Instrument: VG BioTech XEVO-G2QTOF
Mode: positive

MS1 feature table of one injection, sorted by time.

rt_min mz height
3.32 133.065 1.2e2
3.33 182.987 2.2e2
3.33 322.147 2.0e2
3.33 110.020 2.6e2
3.33 747.183 2.0e2
3.33 183.102 1.4e2
3.34 291.174 4.7e2
3.34 225.075 4.4e2
3.34 131.048 2.3e2
3.34 345.131 2.0e2
3.34 697.180 1.2e2
3.35 158.002 4.7e2
3.35 408.635 4.3e2
3.35 697.162 2.8e2
3.35 871.231 2.4e2
3.35 169.977 2.4e2
3.35 127.075 2.0e2
3.35 608.292 1.8e2
3.35 178.085 1.7e2
3.35 89.506 1.5e2
3.36 399.631 3.5e2
3.36 705.169 1.8e2
3.36 179.106 1.6e2
3.37 747.164 2.3e2
3.37 746.169 2.1e2
3.37 660.160 1.6e2
3.37 869.214 1.2e2
3.37 698.154 1.2e2
3.38 1116.197 3.9e2
3.38 746.183 3.5e2
3.38 171.103 1.7e2
3.38 167.106 1.5e2
3.38 270.004 1.3e2
3.38 111.043 1.2e2
3.39 139.039 4.4e2
3.39 515.119 4.1e2
3.39 129.053 3.5e2
3.39 395.054 2.9e2
3.39 1114.174 2.3e2
3.39 401.164 1.7e2
3.39 803.199 1.5e2
3.39 727.151 1.2e2
3.43 154.990 3.2e2
3.43 534.200 2.9e2
3.45 479.154 1.3e2
3.45 478.662 1.3e2
3.46 165.090 2.0e2
3.46 151.151 1.9e2
3.46 427.153 1.8e2
3.46 123.116 1.3e2
3.48 190.132 4.7e2
3.48 123.079 3.8e2
3.48 95.086 3.6e2
3.48 535.139 3.4e2
3.48 147.114 3.3e2
3.48 517.136 3.2e2
3.48 227.163 2.4e2
3.48 137.094 2.3e2
3.48 341.063 1.8e2
3.49 191.140 3.9e2
3.49 612.162 2.8e2
3.49 369.184 2.2e2
3.49 121.101 1.5e2
3.51 595.182 4.4e2
3.51 165.054 4.3e2
3.52 592.294 3.6e2
3.52 197.113 3.4e2
3.52 438.023 1.7e2
3.52 381.076 1.2e2
3.53 451.125 4.1e2
3.53 604.267 2.7e2
3.53 128.955 1.2e2
3.57 375.139 2.8e2
3.57 207.065 2.7e2
3.57 627.162 2.0e2
3.57 179.031 1.9e2
3.58 359.171 4.5e2
3.58 110.020 4.3e2
3.58 354.093 2.3e2
3.58 871.231 1.9e2
3.58 571.184 1.7e2
3.58 112.019 1.6e2
3.59 625.163 1.9e2
3.59 219.111 1.6e2
3.59 183.105 1.5e2
3.59 111.023 2.2e2
3.59 125.096 1.3e2
3.60 803.206 3.5e2
3.60 130.007 1.7e2
3.60 559.280 1.6e2
3.60 167.107 1.5e2
3.61 803.193 3.0e2
3.61 137.060 1.7e2
3.61 322.143 1.5e2
3.61 199.988 1.4e2
3.61 665.247 3.6e2
3.61 209.157 1.9e2
3.61 185.119 1.3e2
3.62 128.949 3.6e2
3.62 409.120 2.7e2
